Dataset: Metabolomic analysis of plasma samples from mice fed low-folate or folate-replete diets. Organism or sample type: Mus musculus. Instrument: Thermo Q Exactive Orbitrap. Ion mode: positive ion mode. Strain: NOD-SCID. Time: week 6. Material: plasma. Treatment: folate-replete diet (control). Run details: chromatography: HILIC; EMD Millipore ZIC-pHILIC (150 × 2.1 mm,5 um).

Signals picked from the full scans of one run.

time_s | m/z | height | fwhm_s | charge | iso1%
1020 | 212.087 | 2.1e5 | 21 | - | -
1020 | 378.900 | 8.6e4 | 40 | - | -
1020 | 249.185 | 7.7e4 | 41 | - | -
1020 | 199.169 | 7.5e4 | 13 | - | -
1021 | 194.085 | 2.7e5 | 135 | - | -
1021 | 212.084 | 2.4e5 | 56 | - | -
1021 | 135.096 | 2.0e5 | 46 | - | -
1021 | 213.094 | 1.7e5 | 151 | - | -
1021 | 219.195 | 8.6e4 | 13 | - | -
1021 | 115.075 | 7.7e4 | 25 | - | -
1023 | 198.001 | 1.0e5 | 154 | - | -
1023 | 322.910 | 1.0e5 | 190 | - | -
1025 | 352.921 | 1.1e5 | 131 | - | -
1026 | 252.048 | 1.6e5 | 102 | - | -
1026 | 135.108 | 8.0e4 | 7 | - | -
1027 | 235.913 | 1.2e5 | 127 | - | -
1030 | 251.054 | 1.4e5 | 87 | - | -
1030 | 192.131 | 9.4e4 | 121 | - | -
1031 | 274.944 | 1.1e5 | 129 | - | -
1031 | 173.117 | 8.9e4 | 102 | - | -
1032 | 125.071 | 5.6e5 | 307 | - | -
1032 | 165.113 | 1.3e5 | 165 | - | -
1032 | 241.154 | 1.3e5 | 129 | - | -
1035 | 152.047 | 2.4e5 | 144 | - | -
1035 | 212.105 | 2.0e5 | 35 | - | -
1035 | 257.149 | 1.2e5 | 177 | - | -
1036 | 445.164 | 1.8e5 | 63 | - | -
1036 | 249.185 | 7.6e4 | 17 | - | -
1037 | 162.929 | 1.0e5 | 81 | - | -
1041 | 405.199 | 3.1e5 | 106 | - | -
1041 | 276.195 | 3.0e5 | 187 | - | -
1041 | 438.841 | 1.1e5 | 56 | - | -
1041 | 189.113 | 1.1e5 | 164 | - | -
1042 | 109.101 | 1.6e5 | 128 | - | -
1043 | 218.936 | 8.5e4 | 27 | - | -
1043 | 199.169 | 8.1e4 | 18 | - | -
1044 | 217.107 | 1.0e5 | 214 | - | -
1046 | 172.133 | 6.2e5 | 163 | 1 | 12
1046 | 244.933 | 9.7e4 | 94 | - | -
1046 | 189.148 | 8.2e4 | 18 | - | -
1047 | 212.015 | 9.4e4 | 13 | - | -
1047 | 139.050 | 9.4e4 | 128 | - | -
1047 | 212.081 | 9.4e4 | 15 | - | -
1047 | 251.000 | 7.6e4 | 21 | - | -
1048 | 212.087 | 1.8e5 | 17 | - | -
1048 | 168.138 | 1.7e5 | 144 | - | -
1048 | 143.040 | 1.7e5 | 135 | - | -
1050 | 233.915 | 1.4e5 | 120 | - | -
1050 | 296.926 | 1.3e5 | 36 | - | -
1050 | 74.060 | 1.0e5 | 221 | - | -
1050 | 297.960 | 8.8e4 | 36 | - | -
1052 | 374.903 | 2.3e5 | 100 | - | -
1053 | 186.944 | 2.1e5 | 36 | - | -
1053 | 164.930 | 1.6e5 | 51 | - | -
1053 | 113.071 | 9.6e4 | 137 | - | -
1054 | 202.922 | 1.7e5 | 34 | - | -
1054 | 266.914 | 9.0e4 | 22 | - | -
1055 | 250.892 | 1.5e5 | 18 | - | -
1055 | 290.884 | 1.4e5 | 10 | - | -
1055 | 135.097 | 1.4e5 | 22 | - | -
1055 | 186.912 | 1.2e5 | 29 | - | -
1055 | 268.893 | 1.2e5 | 12 | - | -
1055 | 202.933 | 7.8e4 | 18 | - | -
1056 | 292.908 | 1.7e5 | 8 | - | -
1056 | 226.936 | 1.3e5 | 13 | - | -
1056 | 226.904 | 1.2e5 | 8 | - | -
1056 | 358.879 | 9.4e4 | 6 | - | -
1056 | 356.855 | 9.3e4 | 6 | - | -
1056 | 308.885 | 9.0e4 | 6 | - | -
1060 | 250.177 | 1.1e5 | 19 | - | -
1062 | 121.966 | 1.5e5 | 121 | - | -
1062 | 74.096 | 1.2e5 | 131 | - | -
1062 | 153.131 | 8.0e4 | 12 | - | -
1064 | 173.154 | 2.5e5 | 372 | - | -
1064 | 202.180 | 1.8e5 | 167 | - | -
1065 | 156.138 | 1.1e5 | 241 | - | -
1066 | 187.126 | 3.6e5 | 535 | - | -
1066 | 256.059 | 2.7e5 | 30 | - | -
1066 | 329.005 | 2.2e5 | 221 | - | -
1067 | 194.115 | 3.2e5 | 14 | - | -
1067 | 199.180 | 1.5e5 | 15 | - | -
1067 | 84.044 | 1.2e5 | 176 | - | -
1068 | 166.975 | 1.1e6 | 30 | - | -
1068 | 170.096 | 3.7e5 | 533 | - | -
1068 | 135.107 | 2.0e5 | 52 | - | -
1068 | 136.022 | 1.9e5 | 346 | - | -
1069 | 234.929 | 5.7e5 | 12 | - | -
1069 | 296.051 | 4.8e5 | 29 | - | -
1069 | 180.964 | 2.2e5 | 32 | - | -
1069 | 203.223 | 1.2e5 | 31 | - | -
1070 | 274.788 | 2.6e5 | 10 | - | -
1070 | 140.971 | 2.1e5 | 12 | - | -
1072 | 601.846 | 8.9e5 | 12 | - | -
1072 | 274.894 | 7.6e5 | 18 | - | -
1072 | 707.809 | 7.6e5 | 16 | - | -
1072 | 572.804 | 6.7e5 | 13 | - | -
1072 | 729.791 | 6.5e5 | 10 | - | -
1072 | 274.898 | 5.6e5 | 18 | - | -
1072 | 447.347 | 4.6e5 | 16 | - | -
1072 | 932.702 | 3.9e5 | 13 | - | -
1072 | 340.860 | 3.7e5 | 13 | - | -
1072 | 976.665 | 3.3e5 | 16 | - | -
1072 | 274.890 | 3.2e5 | 17 | - | -
1072 | 593.329 | 2.9e5 | 7 | - | -
1072 | 730.293 | 2.5e5 | 9 | - | -
1072 | 708.311 | 2.4e5 | 10 | - | -
1072 | 100.076 | 2.3e5 | 134 | - | -
1072 | 186.957 | 2.0e5 | 7 | - | -
1072 | 102.974 | 1.6e5 | 15 | - | -
1072 | 70.754 | 1.4e5 | 13 | - | -
1073 | 342.886 | 1.1e6 | 17 | - | -
1073 | 497.855 | 1.1e6 | 14 | - | -
1073 | 634.818 | 1.1e6 | 13 | - | -
1073 | 612.836 | 9.9e5 | 15 | - | -
1073 | 696.818 | 9.3e5 | 13 | - | -
1073 | 826.738 | 8.9e5 | 14 | - | -
1073 | 583.810 | 8.0e5 | 16 | - | -
1073 | 477.846 | 7.2e5 | 17 | - | -
1073 | 731.751 | 7.1e5 | 16 | - | -
1073 | 870.700 | 7.1e5 | 17 | - | -
1073 | 382.878 | 7.1e5 | 16 | - | -
1073 | 817.718 | 7.0e5 | 10 | - | -
1073 | 667.791 | 6.3e5 | 14 | - | -
1073 | 833.783 | 6.3e5 | 13 | - | -
1073 | 954.682 | 6.1e5 | 14 | - | -
1073 | 959.755 | 5.1e5 | 14 | - | -
1073 | 740.782 | 4.9e5 | 17 | - | -
1073 | 848.717 | 4.8e5 | 16 | - | -
1073 | 285.029 | 4.8e5 | 18 | - | -
1073 | 559.855 | 4.6e5 | 7 | - | -
1073 | 84.963 | 4.4e5 | 8 | - | -
1073 | 815.745 | 4.3e5 | 10 | - | -
1073 | 917.765 | 4.3e5 | 12 | - | -
1073 | 571.849 | 4.1e5 | 12 | - | -
1073 | 853.790 | 3.9e5 | 18 | - | -
1073 | 455.864 | 3.8e5 | 16 | - | -
1073 | 694.845 | 3.7e5 | 14 | - | -
1073 | 169.980 | 3.7e5 | 16 | - | -
1073 | 487.867 | 3.4e5 | 15 | 1 | 52
1073 | 689.772 | 3.2e5 | 8 | - | -
1073 | 773.753 | 3.1e5 | 12 | - | -
1073 | 235.128 | 3.1e5 | 24 | - | -
1073 | 824.765 | 2.7e5 | 12 | - | -
1073 | 467.343 | 2.5e5 | 16 | - | -
1073 | 542.322 | 2.3e5 | 12 | - | -
1073 | 394.365 | 1.6e5 | 7 | - | -
1073 | 75.200 | 1.2e5 | 12 | - | -
1074 | 561.828 | 1.1e6 | 14 | - | -
1074 | 623.827 | 1.1e6 | 15 | - | -
1074 | 711.754 | 1.0e6 | 15 | - | -
1074 | 800.810 | 1.0e6 | 12 | - | -
1074 | 742.755 | 9.3e5 | 16 | - | -
1074 | 213.110 | 8.8e5 | 23 | - | -
1074 | 928.757 | 8.7e5 | 17 | 1 | 26
1074 | 645.810 | 7.7e5 | 14 | - | -
1074 | 131.107 | 5.7e5 | 376 | - | -
1074 | 950.737 | 5.6e5 | 15 | - | -
1074 | 813.774 | 5.5e5 | 13 | - | -
1074 | 771.782 | 5.2e5 | 18 | - | -
1074 | 610.863 | 5.0e5 | 12 | - | -
1074 | 886.764 | 4.6e5 | 16 | - | -
1074 | 897.755 | 4.2e5 | 13 | - | -
1074 | 762.763 | 3.6e5 | 15 | - | -
1074 | 509.348 | 3.2e5 | 13 | - | -
1074 | 73.196 | 2.7e5 | 14 | - | -
1074 | 677.311 | 2.4e5 | 12 | - | -
1074 | 420.318 | 2.4e5 | 387 | - | -
1074 | 498.357 | 2.1e5 | 8 | - | -
1074 | 413.265 | 2.1e5 | 24 | - | -
1074 | 316.920 | 1.9e5 | 14 | - | -
1074 | 208.191 | 1.6e5 | 107 | - | -
1075 | 539.847 | 1.1e6 | 15 | - | -
1075 | 884.792 | 8.2e5 | 15 | - | -
1075 | 687.800 | 6.7e5 | 15 | - | -
1075 | 656.801 | 6.4e5 | 16 | - | -
1075 | 727.819 | 5.5e5 | 15 | - | -
1075 | 709.782 | 4.4e5 | 13 | - | -
1075 | 910.721 | 2.9e5 | 16 | - | -
1075 | 822.739 | 2.9e5 | 16 | - | -
1075 | 582.339 | 2.8e5 | 13 | - | -
1075 | 890.704 | 2.5e5 | 20 | - | -
1076 | 603.819 | 1.1e6 | 15 | - | -
1076 | 158.087 | 1.1e6 | 21 | - | -
1076 | 685.827 | 8.8e5 | 12 | - | -
1076 | 749.799 | 7.0e5 | 12 | - | -
1076 | 968.774 | 6.8e5 | 15 | - | -
1076 | 643.837 | 6.7e5 | 16 | - | -
1076 | 252.025 | 6.5e5 | 27 | - | -
1076 | 802.783 | 6.2e5 | 15 | - | -
1076 | 784.734 | 6.0e5 | 13 | - | -
1076 | 128.970 | 5.9e5 | 16 | - | -
1076 | 875.773 | 5.4e5 | 14 | - | -
1076 | 990.756 | 5.0e5 | 14 | - | -
1076 | 526.831 | 4.6e5 | 14 | - | -
1076 | 769.808 | 4.6e5 | 15 | - | -
1076 | 866.756 | 4.2e5 | 12 | - | -
1076 | 340.903 | 3.7e5 | 15 | - | -
1076 | 939.747 | 3.7e5 | 13 | - | -
1076 | 948.764 | 3.7e5 | 13 | - | -
1076 | 169.949 | 3.6e5 | 20 | - | -
